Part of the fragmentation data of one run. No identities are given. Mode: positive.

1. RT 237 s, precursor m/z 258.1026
258.1017 100
215.0220 65
105.0329 49
197.0128 45
164.0779 41
206.0889 24
163.0746 23
179.0012 22
197.0819 19
240.1338 14
209.0657 12
191.0569 10
160.9923 9
177.0662 7

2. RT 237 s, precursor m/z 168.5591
105.0341 100
166.0535 22
157.0548 21
133.0187 16
135.0564 10
97.9903 7
106.0390 7
120.9785 6
144.9958 5
147.0337 5
115.0018 4
137.0266 4
150.1330 4
158.0689 4

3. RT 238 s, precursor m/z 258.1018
258.1013 100
215.0228 53
197.0838 30
197.0118 30
163.0754 24
164.0789 22
179.0019 19
105.0334 19
206.0894 14
160.9904 11
209.0673 8
117.0912 6
240.1302 6
191.0630 6

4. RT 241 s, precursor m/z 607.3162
607.3171 100
387.2058 99
366.1401 80
369.1933 61
365.1373 51
351.1832 22
287.1230 22
367.1359 18
337.1230 17
333.1693 17
231.0901 16
261.1147 15
370.1931 15
229.0721 14

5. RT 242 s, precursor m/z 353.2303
353.2287 100
351.2155 14
317.1284 4
177.1963 4
331.0571 4
153.1310 4
337.2008 3
258.0997 3
153.0871 3
217.1043 3
330.0500 3
172.0798 3
172.1144 3
177.0497 3

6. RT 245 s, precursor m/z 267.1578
267.1572 100
95.0456 5
249.2210 5
185.0860 5
120.9504 5
198.0608 5
149.0543 5
151.1505 5
207.0984 4
249.1910 4
164.9938 4
147.1190 4
136.9328 4
209.1178 4

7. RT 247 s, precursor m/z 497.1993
261.1100 100
259.0939 73
497.1967 28
260.0983 18
262.1146 12
437.1721 6
117.0680 5
88.8688 4
259.0145 4
175.1182 4
495.2429 4
257.1113 4
149.0585 4
337.1034 3

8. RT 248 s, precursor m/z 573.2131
337.1049 100
259.0934 51
261.1093 43
338.1054 19
365.1377 12
260.1015 7
262.1114 5
339.1123 3
570.3428 3
233.0736 3
358.0761 2

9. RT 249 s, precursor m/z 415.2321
415.2296 100
261.1114 38
259.0894 26
262.1185 17
125.0952 15
230.1193 14
189.1106 13
171.1005 13
97.0992 12
98.1041 11
149.0596 10
397.2173 10
175.1156 8
143.1124 7

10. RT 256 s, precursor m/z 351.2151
351.2130 100
349.1953 8
149.0602 8
197.0113 6
335.2661 6
215.0246 5
273.1835 5
193.0856 5
83.0871 5
87.0464 4
325.0162 4
328.8831 4
234.1556 4
235.1609 4

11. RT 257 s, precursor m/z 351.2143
351.2135 100
349.2013 14
277.1434 13
263.0256 10
336.2715 9
221.0518 8
228.2303 8
275.1247 8
227.0854 7
340.1499 7
144.0096 7
229.0329 7
285.1452 7
317.2282 7

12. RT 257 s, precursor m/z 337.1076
337.1042 100
226.1536 2
335.1835 1
215.0207 1

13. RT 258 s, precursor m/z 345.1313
163.0751 100
345.1281 63
164.0787 22
211.1331 21
105.0320 16
311.2247 13
156.0822 10
179.0714 8
293.2087 8
106.0348 7
300.2118 7
283.7477 6
305.0288 6
312.2291 6

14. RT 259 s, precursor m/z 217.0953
217.0984 100
105.0342 37
197.0121 31
204.0567 21
195.0612 18
172.9558 17
160.9907 16
158.0549 15
195.0186 12
214.0634 11
200.1065 10
173.0744 9
135.1235 9
178.9801 9

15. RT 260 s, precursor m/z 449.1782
449.1737 100
433.3377 17
415.3129 13
447.2539 13
431.3073 13
413.2907 12
397.3146 11
407.0553 10
282.0382 10
414.2968 10
136.9308 9
393.0296 9
447.2899 9
189.1137 8

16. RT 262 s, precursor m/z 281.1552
211.0754 100
281.1572 85
225.0909 73
165.0725 28
207.0826 20
183.0807 19
105.0343 18
213.0916 17
179.0844 15
197.0592 15
212.0758 12
167.0359 10
169.0713 10
116.0546 10

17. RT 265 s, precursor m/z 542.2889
162.1117 100
542.2870 41
507.4986 36
498.4915 16
337.1074 13
261.1122 12
163.1164 11
211.1369 8
341.1771 8
339.1761 7
387.2552 7
484.2077 7
381.1867 7
540.2968 7

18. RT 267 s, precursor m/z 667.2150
353.0999 100
337.1056 49
354.1040 21
338.1070 8
355.1123 3

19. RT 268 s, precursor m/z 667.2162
353.0996 100
337.1050 62
354.1028 23
338.1077 10
355.1069 4
365.1396 2

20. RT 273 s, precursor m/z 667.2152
337.1050 100
353.0988 95
354.1041 24
338.1090 15
609.2584 6
335.2180 3
335.1811 3
492.0350 3
336.2281 3
355.1005 3
353.0182 3
609.3233 3
227.1400 2
664.4316 2

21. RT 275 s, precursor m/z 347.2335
347.2364 100
149.0590 29
137.0230 26
181.0471 24
105.0352 15
165.0482 15
218.0787 14
235.1208 14
153.0220 14
340.2751 14
158.0588 13
160.9938 10
221.0905 10
332.2969 10

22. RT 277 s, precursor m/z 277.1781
277.1778 100
140.0105 5
81.0698 5
199.0482 5
216.1330 5
135.0472 5
221.1152 4
237.0826 4
106.0355 4
131.0840 4
216.0325 3
141.0966 3
258.1063 3
137.1311 3

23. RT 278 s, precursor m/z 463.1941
463.1941 100
461.2655 11
347.1076 11
233.0774 4
404.0756 3
409.3145 3
271.1067 3
242.2866 3
294.1367 3
337.0015 3
157.0842 2
253.1484 2
408.9367 2
425.2927 2

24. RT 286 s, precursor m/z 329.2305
329.2283 100
149.0603 70
174.9984 8
147.0464 8
167.0685 7
309.2030 6
98.9855 6
193.0039 5
291.1915 5
289.1611 4
311.2047 4
327.0829 4
243.0928 4
165.1295 4

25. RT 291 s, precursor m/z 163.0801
105.0370 100
123.0448 12
152.0395 11
121.0197 11
136.0807 11
135.0815 10
139.9810 10
84.9613 9
106.0360 8
145.0636 8

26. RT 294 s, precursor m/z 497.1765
497.1817 100
261.1098 15
494.2814 5
495.1973 4
233.0721 4
149.0853 3
242.0846 3
473.3005 3
201.1315 3
382.0999 3
289.1033 2
416.2927 2
228.1303 2
237.1750 2

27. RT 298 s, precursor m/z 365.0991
195.0820 100
363.1312 87
363.2120 69
149.0579 64
197.1480 54
243.1359 54
331.6670 52
354.7140 52
312.1310 49
329.1773 49
360.0620 49
157.1649 48
195.0398 48
302.1813 48

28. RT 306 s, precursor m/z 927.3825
923.0137 100
927.3834 91
924.0170 37
868.3733 11
867.3646 10
747.3224 8
869.3638 8
925.0142 6
678.9716 6
790.9828 6
365.2095 6
725.9346 5
247.9320 5
688.2999 5

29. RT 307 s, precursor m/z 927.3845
927.3850 100
923.0143 76
924.0169 30
868.3685 13
790.9933 10
247.9313 10
687.3090 9
867.3563 9
925.0067 7
321.9319 7
305.1855 6
677.9647 5
131.0852 5
808.3398 5

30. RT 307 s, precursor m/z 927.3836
923.0104 100
927.3806 86
924.0175 43
678.9851 14
868.3592 13
867.3607 13
807.3404 12
207.1155 8
566.9614 8
365.2141 8
747.3167 7
627.2750 7
366.2242 6
687.2973 6

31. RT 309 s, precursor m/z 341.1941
341.1929 100
163.0759 61
339.1147 32
105.0354 22
106.0403 8
287.9964 7
123.1140 6
125.1004 6
300.8863 6
324.2388 6
123.0941 6
255.1545 6
221.1147 5
210.9052 5

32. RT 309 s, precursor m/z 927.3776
927.3893 100
923.0103 91
924.0162 47
867.3610 22
365.2122 11
925.0217 10
250.9122 8
869.3722 7
688.3098 6
747.3152 6
687.3013 5
807.3416 5
791.0037 5
322.9284 5

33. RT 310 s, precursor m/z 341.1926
341.1952 100
163.0748 59
105.0330 27
339.1085 23
164.0797 7
285.1273 5
269.1318 5
339.1755 5
277.0934 4
104.9597 4
259.1117 4
213.0964 4
271.0945 4
149.0602 4

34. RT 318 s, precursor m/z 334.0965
149.0596 100
334.0963 28
105.0337 13
150.0627 12
215.0220 4
197.0123 4
179.0020 2

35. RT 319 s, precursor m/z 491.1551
334.0968 100
149.0597 18
335.0991 9
475.1067 9
105.0334 7
197.0123 6
215.0235 5
371.0803 4
179.0024 4
285.0638 3
336.0951 3
389.0916 3
476.1096 2
160.9911 2

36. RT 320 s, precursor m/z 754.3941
440.2761 100
299.2583 64
441.2090 41
149.0591 23
337.1062 20
441.2816 20
300.2617 11
442.2158 8
379.2214 5
422.2629 5
338.1097 4
227.1283 4
371.0845 4
711.9628 3

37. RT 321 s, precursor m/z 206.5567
105.0331 100
195.0470 21
197.0114 20
165.1116 12
179.0009 11
204.0552 9
150.9848 8
166.0949 7
194.9704 5
198.0207 5
186.0445 5
77.0358 4
168.9966 4
195.2383 4

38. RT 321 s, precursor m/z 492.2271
334.0963 100
149.0597 17
335.0987 10
105.0336 9
475.1050 8
215.0235 7
197.0121 6
371.0802 5
389.0876 4
285.0654 3
179.0016 3
476.1103 2
334.0473 2

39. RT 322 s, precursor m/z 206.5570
105.0327 100
195.0493 33
204.0540 26
197.0102 22
179.0025 18
106.0381 9
165.1156 7
77.0375 5
196.0571 5
160.9900 5
194.1013 5
176.9959 4
205.0416 4
95.0471 4

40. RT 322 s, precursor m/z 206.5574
105.0340 100
195.0511 25
197.0113 21
179.0019 10
204.0539 7
83.0599 7
106.0391 7
160.9872 6
165.1136 6
196.0659 6
178.1966 5
150.9821 4
77.0357 4
193.0517 4

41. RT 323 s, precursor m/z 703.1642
407.0536 100
409.0527 35
703.1591 19
408.0570 15
149.0583 14
215.0212 10
315.1205 10
267.0556 8
389.0576 8
178.9977 8
389.0266 6
178.9724 6
285.0598 5
387.1880 5

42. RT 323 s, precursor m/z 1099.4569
1099.4613 100
1039.4370 18
919.4115 8
979.4191 8
559.2728 8
337.1018 7
980.4188 6
1040.4407 6
799.3524 6
1041.4386 5
469.0558 5
391.0820 5
739.3251 5
800.3661 5

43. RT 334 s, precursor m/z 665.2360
351.1198 100
337.1046 58
352.1236 24
338.1079 9
353.1221 2

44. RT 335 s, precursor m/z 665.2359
351.1195 100
337.1047 65
352.1225 24
338.1072 12
353.1244 4
339.1096 2

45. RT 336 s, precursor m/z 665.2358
351.1204 100
337.1046 72
338.1096 17
352.1231 16
353.1261 4

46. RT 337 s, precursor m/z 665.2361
351.1204 100
337.1043 88
352.1232 22
338.1059 16
353.1275 4
663.4292 3
339.1102 2

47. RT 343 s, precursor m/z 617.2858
617.2828 100
337.1037 85
615.3145 15
227.1289 13
149.0612 11
337.1972 11
182.8966 9
470.0099 9
121.0987 8
337.0562 8
88.9775 8
486.2670 8
213.1174 7
331.1926 7

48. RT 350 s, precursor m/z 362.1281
163.0754 100
362.1279 25
105.0337 24
164.0792 17
197.0130 3
215.0212 3
106.0361 2

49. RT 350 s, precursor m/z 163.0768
163.0753 100
105.0335 65
106.0380 5
91.0534 2
95.0485 1

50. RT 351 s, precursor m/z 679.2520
337.1046 100
365.1361 61
338.1070 20
366.1386 17
367.1422 3
339.1105 3

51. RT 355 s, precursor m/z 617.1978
617.1985 100
435.0903 20
365.1320 18
614.3454 18
614.2720 17
614.4182 17
177.1118 16
87.0442 15
391.2315 15
279.2432 14
337.1075 14
530.4841 13
574.3241 13
579.7028 12

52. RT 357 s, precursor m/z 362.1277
163.0752 100
105.0333 20
362.1277 15
164.0786 14
301.1097 3

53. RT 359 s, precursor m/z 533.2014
362.1278 100
163.0750 18
503.1372 15
105.0335 12
363.1298 11
399.1109 9
197.0121 6
301.1109 4
504.1417 4
215.0224 4
521.1470 3
179.0033 3
149.0589 3
164.0794 3

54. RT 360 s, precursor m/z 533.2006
362.1282 100
163.0756 16
503.1369 15
363.1325 12
105.0333 10
399.1116 9
521.1494 4
197.0123 4
504.1404 4
301.1107 4
215.0224 3
364.1262 3
179.0016 3
381.1026 3

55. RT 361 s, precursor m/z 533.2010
362.1285 100
163.0753 18
503.1378 15
363.1304 11
399.1120 8
105.0334 7
521.1492 5
301.1097 5
197.0114 4
215.0235 4
504.1410 4
179.0021 3
364.1263 2
381.1028 2

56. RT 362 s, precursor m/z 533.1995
362.1283 100
163.0753 22
503.1371 21
105.0335 13
399.1105 11
363.1299 10
301.1097 9
521.1441 8
504.1389 6
197.0121 5
215.0221 5
179.0010 4
160.9906 3
381.1032 3

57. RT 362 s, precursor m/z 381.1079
381.1088 100
379.1908 18
135.1190 18
209.1766 11
246.2310 11
296.1928 11
272.0154 10
105.0370 10
163.0458 9
99.0351 9
253.0141 9
123.1138 8
178.9994 8
127.1107 8

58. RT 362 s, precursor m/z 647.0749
89.0583 100
133.0869 87
177.1122 60
199.1238 46
221.1396 34
247.2077 33
117.0937 32
85.1024 31
210.1173 30
175.0972 30
102.0686 27
124.0871 26
190.1223 26
265.1622 24

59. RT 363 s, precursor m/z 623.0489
365.1361 100
366.1400 26
133.0855 15
177.1112 12
89.0595 8
221.1404 7
232.1289 7
451.2285 6
621.4001 6
121.0641 6
124.0791 5
199.1246 4
155.0970 4
247.2061 4

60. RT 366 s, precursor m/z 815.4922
815.4877 100
813.5140 38
813.0096 36
89.0599 10
133.0850 8
177.1109 6
221.1399 4
247.2064 4
87.0428 3
812.4826 3
291.2317 3
772.4343 3
407.2025 2
495.2550 2

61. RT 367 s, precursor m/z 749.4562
749.4512 100
746.9718 47
747.4731 34
133.0854 11
89.0595 9
177.1122 8
221.1380 5
291.2325 5
738.4586 5
265.1643 4
243.1519 4
247.2061 3
738.9611 2
746.4438 2

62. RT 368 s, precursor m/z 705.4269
705.4233 100
702.9452 40
365.1360 29
703.4471 27
133.0854 8
89.0594 6
177.1126 6
366.1389 5
221.1392 4
694.4313 4
291.2324 3
359.2949 3
702.4141 3
694.9339 2

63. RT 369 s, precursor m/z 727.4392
727.4366 100
724.9578 36
725.4602 28
133.0861 9
89.0606 7
177.1126 5
247.2054 4
221.1376 3
716.4446 3
724.4280 3
291.2351 2
716.9470 2
121.0643 2
243.1504 2

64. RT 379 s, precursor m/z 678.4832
365.1361 100
337.1033 58
366.1405 21
678.4757 16
379.1481 10
133.0858 5
177.1143 4
338.1070 4
661.4523 4
380.1601 3
89.0586 3
291.2352 3
87.0428 3
597.3096 2

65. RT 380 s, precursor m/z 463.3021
463.3016 100
461.2771 4
221.1367 2
377.1931 2
165.0841 2
177.1182 2
281.1806 2
443.3708 2
207.1104 2
283.1833 2
278.2490 2
461.3404 2
229.1551 2
243.1826 2

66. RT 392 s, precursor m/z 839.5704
839.5709 100
835.6199 4
836.6164 2
133.0842 1
837.6194 1
818.5874 1
836.5119 1

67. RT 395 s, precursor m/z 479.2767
219.0056 100
465.3804 89
479.2794 77
136.9997 75
349.1425 43
275.0679 28
405.2050 28
191.0093 27
89.0590 24
133.0849 20
293.0783 18
423.2099 16
200.9955 15
283.1768 14

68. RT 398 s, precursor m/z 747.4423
445.2326 100
446.2359 24
389.1707 6
315.0972 4
447.2378 3
259.0345 3
179.0683 3
333.1068 2

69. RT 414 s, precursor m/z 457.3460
457.3489 100
455.3336 7
229.2191 5
179.0671 3
337.1187 3
439.3297 3
211.2129 3
189.1604 3
107.0905 3
233.1956 2
235.1299 2
204.1012 2
312.2686 2
454.3888 2

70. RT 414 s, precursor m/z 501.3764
501.3769 100
499.3738 14
499.3277 2
498.3457 2
498.2845 2
499.5121 2
434.6510 1
150.1267 1
97.0601 1
481.3547 1
384.0046 1
173.1345 1
481.2717 1
139.0360 1

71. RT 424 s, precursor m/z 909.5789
909.5790 100
907.5931 14
863.5711 10
905.6217 8
906.0162 6
907.5248 6
263.1545 6
418.3171 6
697.8597 5
264.7147 5
805.5276 5
906.6343 4
144.0499 4
231.7540 4

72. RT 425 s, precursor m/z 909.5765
909.5754 100
597.2815 11
863.5732 11
907.6102 9
137.0604 6
864.5750 6
905.6016 6
175.0966 6
184.0804 6
243.1894 6
146.0924 5
591.3201 5
907.0431 5
906.5627 5

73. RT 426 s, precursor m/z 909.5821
909.5750 100
907.5875 15
864.5709 14
337.1023 12
906.6142 11
863.5582 11
906.5068 11
905.6166 11
566.8319 10
906.6671 9
227.1273 9
506.2860 9
531.2522 9
615.4122 9

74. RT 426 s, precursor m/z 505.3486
505.3511 100
502.3675 12
503.3500 11
503.3946 11
138.0507 10
503.1465 8
485.3384 6
502.3123 6
160.1101 6
95.0722 6
218.1356 5
193.1626 5
503.2870 5
268.0500 5

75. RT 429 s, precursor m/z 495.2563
495.2549 100
493.3277 42
439.1895 13
155.0100 8
479.3865 7
229.0442 5
225.0786 4
325.3123 4
440.1951 3
492.3376 3
183.2101 3
385.2663 3
492.8150 3
441.2170 3

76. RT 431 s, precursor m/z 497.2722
497.2734 100
495.2585 32
441.2115 13
495.3360 10
494.5626 8
494.3272 6
155.0099 6
269.1372 5
98.9846 4
483.3675 4
173.0158 4
229.0458 3
315.1829 3
495.1874 3

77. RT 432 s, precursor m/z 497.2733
497.2729 100
495.2576 16
441.2101 13
495.3266 7
494.5656 4
155.0112 3
283.1777 3
269.1406 3
442.2057 2
495.5637 2
365.1949 2
366.1993 2
315.1695 2
494.2879 2

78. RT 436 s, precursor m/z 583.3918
583.3966 100
117.0919 12
573.3923 8
581.4111 7
175.1312 6
177.1186 6
580.3905 5
145.0804 5
581.3552 5
581.3157 5
355.3077 5
399.2572 5
175.0599 4
205.1965 4

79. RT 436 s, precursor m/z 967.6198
967.6219 100
964.6260 12
963.6752 9
921.6104 6
87.0438 6
653.3427 5
964.4897 4
151.0149 4
242.2901 4
610.3221 4
251.0510 4
354.0839 4
365.1949 4
552.5140 4

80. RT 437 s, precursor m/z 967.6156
967.6190 100
921.6147 10
922.6155 7
963.6524 5
964.6467 5
965.6495 5
653.3602 4
496.2490 4
330.1575 4
87.0457 4
415.3812 4
493.3643 4
497.2805 4
923.5848 3

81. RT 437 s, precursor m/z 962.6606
87.0440 100
962.6564 70
203.1279 35
960.6611 29
959.6348 23
921.6183 20
647.2788 18
959.5867 16
524.3096 16
636.4285 16
960.5746 16
958.5510 15
254.1197 14
436.3290 14

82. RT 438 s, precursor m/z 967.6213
967.6179 100
921.6167 10
964.6602 10
963.6730 7
758.3715 6
272.1681 6
965.6025 6
129.0678 5
965.7361 5
203.1191 5
336.8817 4
543.3644 4
651.4319 4
237.0198 4

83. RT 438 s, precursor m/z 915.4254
601.3120 100
602.3180 25
315.0952 8
789.9870 6
179.0690 5
259.0341 5
603.3197 5
247.9321 5
565.9696 4
677.9738 4
527.2373 3
321.9283 3
545.2487 2
499.2381 2

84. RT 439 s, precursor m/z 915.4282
601.3121 100
602.3160 30
315.0987 7
603.3123 6
677.9800 4
789.9890 4
259.0350 3
179.0682 3
499.2442 3
565.9589 3
545.2530 2
527.2365 2
247.9322 2

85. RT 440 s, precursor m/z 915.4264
601.3109 100
602.3143 33
315.0945 11
603.3187 7
789.9870 5
677.9780 5
179.0670 5
259.0325 4
499.2408 4
527.2353 4
247.9315 3
321.9280 3
545.2484 3
565.9625 3

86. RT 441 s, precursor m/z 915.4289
601.3114 100
602.3150 29
315.0958 9
179.0685 5
603.3143 5
789.9915 4
259.0343 4
677.9763 3
545.2471 3
527.2402 3
247.9293 2
316.1015 2
499.2417 2

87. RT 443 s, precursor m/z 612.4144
612.4169 100
411.3558 29
233.1728 13
117.0953 9
124.0824 9
317.1727 8
175.1305 8
277.2140 8
313.2732 8
609.3978 8
610.2946 8
496.2561 8
229.1486 7
343.1683 7

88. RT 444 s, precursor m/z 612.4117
612.4171 100
609.3765 12
610.4374 10
233.1752 9
273.1747 8
166.0996 7
411.3637 7
596.3373 7
206.1926 7
340.7336 6
593.4617 6
597.4297 6
609.3353 6
430.3778 5

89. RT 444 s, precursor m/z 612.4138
612.4162 100
411.3553 7
117.0913 6
271.1794 5
601.9212 4
215.1369 4
430.3740 4
393.3568 4
610.3649 4
609.3532 4
601.4199 3
269.1360 3
419.3034 3
203.0518 3

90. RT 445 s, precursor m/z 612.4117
612.4136 100
117.0900 10
609.4302 5
244.1655 5
411.3597 4
595.3282 4
609.9298 4
101.0723 4
118.0934 3
601.4250 3
215.1502 3
217.1054 3
389.2499 3
423.3571 3

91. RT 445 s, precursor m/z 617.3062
617.3105 100
614.4233 22
615.4551 18
167.0696 12
315.0947 12
269.1317 7
613.9211 6
615.3746 6
337.1044 6
179.0654 5
259.0320 5
614.3664 5
613.4341 5
316.1042 5

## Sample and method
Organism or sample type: Homo sapiens
Acquired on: maXis
Study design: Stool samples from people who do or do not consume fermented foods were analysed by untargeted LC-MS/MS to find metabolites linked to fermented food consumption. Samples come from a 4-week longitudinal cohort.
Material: feces
Title: Danone fermentation study
Keywords: fecal, fermentation, fermented foods
Repository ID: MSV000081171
